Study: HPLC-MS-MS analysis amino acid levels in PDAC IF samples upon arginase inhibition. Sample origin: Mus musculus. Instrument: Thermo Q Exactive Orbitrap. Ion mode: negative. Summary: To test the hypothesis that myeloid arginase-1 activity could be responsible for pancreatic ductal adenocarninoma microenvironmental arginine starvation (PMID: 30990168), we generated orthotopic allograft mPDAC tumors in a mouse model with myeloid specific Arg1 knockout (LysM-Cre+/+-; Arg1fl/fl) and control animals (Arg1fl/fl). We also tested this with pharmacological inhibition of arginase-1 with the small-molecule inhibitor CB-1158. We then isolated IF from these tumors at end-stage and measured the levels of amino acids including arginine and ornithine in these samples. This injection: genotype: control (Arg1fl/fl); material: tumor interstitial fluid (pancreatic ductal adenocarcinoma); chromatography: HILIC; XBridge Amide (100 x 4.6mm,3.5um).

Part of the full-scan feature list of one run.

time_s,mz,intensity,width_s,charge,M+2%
372,192.944,2.9e5,7,-,-
372,190.946,2.6e5,9,-,-
372,208.996,1.7e5,12,-,-
372,138.876,1.0e5,17,-,-
372,136.878,9.2e4,17,-,-
372,169.850,8.6e4,16,-,-
372,152.851,8.0e4,16,-,-
372,80.920,7.4e4,9,-,-
372,215.825,6.6e4,16,-,-
372,148.994,6.0e4,10,-,-
372,254.919,5.7e4,16,-,-
372,80.919,5.0e4,9,-,-
372,176.896,4.8e4,14,-,-
372,111.264,4.7e4,10,-,-
372,198.799,4.5e4,7,-,-
372,162.920,4.3e4,19,-,-
372,254.922,3.7e4,14,-,-
372,184.823,3.7e4,7,-,-
372,279.946,3.4e4,10,-,-
372,140.873,3.3e4,13,-,-
372,180.827,3.3e4,7,-,-
372,186.950,2.9e4,9,-,-
372,196.801,2.2e4,6,-,-
374,111.016,3.7e5,12,-,-
374,285.207,3.1e5,7,1,-
374,252.884,1.7e5,10,-,-
374,254.882,1.6e5,12,-,-
374,295.192,1.5e5,7,-,-
374,271.960,1.2e5,15,-,-
374,111.143,9.8e4,9,-,-
374,182.825,9.8e4,7,-,-
374,329.137,7.7e4,6,-,-
374,167.852,6.5e4,16,-,-
374,275.055,6.3e4,7,-,-
374,255.965,6.2e4,13,-,-
374,228.954,6.2e4,16,-,-
374,111.026,5.7e4,12,-,-
374,239.077,5.6e4,25,-,-
374,226.956,5.3e4,14,-,-
374,180.813,4.8e4,19,-,-
374,160.922,4.8e4,14,-,-
374,270.738,3.8e4,13,-,-
374,186.114,3.7e4,22,-,-
374,307.192,3.6e4,7,-,-
374,284.980,2.7e4,9,-,-
374,281.944,2.5e4,12,-,-
375,270.946,6.7e5,13,1,94
375,136.892,3.7e5,7,-,-
375,165.019,2.6e5,10,-,-
375,178.844,2.4e5,6,-,-
375,180.842,2.3e5,7,-,-
375,142.917,2.2e5,9,-,-
375,236.093,2.2e5,7,-,-
375,263.059,1.5e5,6,-,-
375,319.005,1.4e5,7,-,-
375,269.962,1.4e5,15,-,-
375,222.765,1.3e5,9,-,-
375,316.019,1.2e5,6,-,-
375,286.066,1.1e5,9,-,-
375,135.895,1.0e5,7,-,-
375,268.739,1.0e5,14,-,-
375,288.064,9.8e4,9,-,-
375,224.763,9.5e4,9,-,-
375,266.741,8.7e4,14,-,-
375,174.056,8.2e4,9,-,-
375,216.954,8.1e4,12,-,-
375,218.952,8.0e4,13,-,-
375,173.118,7.7e4,12,-,-
375,253.967,6.9e4,13,-,-
375,132.900,6.5e4,6,-,-
375,174.907,6.4e4,13,-,-
375,305.143,5.4e4,6,-,-
375,178.894,5.3e4,14,-,-
375,218.896,5.2e4,6,-,-
375,220.767,5.1e4,9,-,-
375,130.066,4.7e4,7,-,-
375,160.843,4.3e4,9,-,-
375,111.567,4.3e4,7,-,-
375,137.892,3.8e4,7,-,-
375,312.927,3.1e4,36,-,-
375,286.978,3.0e4,13,-,-
375,140.987,2.9e4,29,-,-
375,120.020,2.9e4,54,-,-
375,285.957,2.8e4,7,-,-
375,102.028,2.7e4,19,-,-
375,227.129,2.6e4,12,-,-
375,443.259,2.5e4,6,-,-
377,261.044,5.2e5,6,-,-
377,283.192,3.0e5,9,1,-
377,140.919,1.9e5,9,-,-
377,467.302,1.8e5,10,1,-
377,487.148,8.8e4,8,-,-
377,176.905,6.3e4,10,-,-
377,181.087,5.7e4,9,-,-
377,176.818,5.0e4,22,-,-
377,264.742,3.2e4,14,-,-
377,173.101,3.2e4,6,-,-
377,148.062,3.0e4,52,-,-
377,91.051,2.7e4,90,-,-
378,166.051,3.6e5,12,-,-
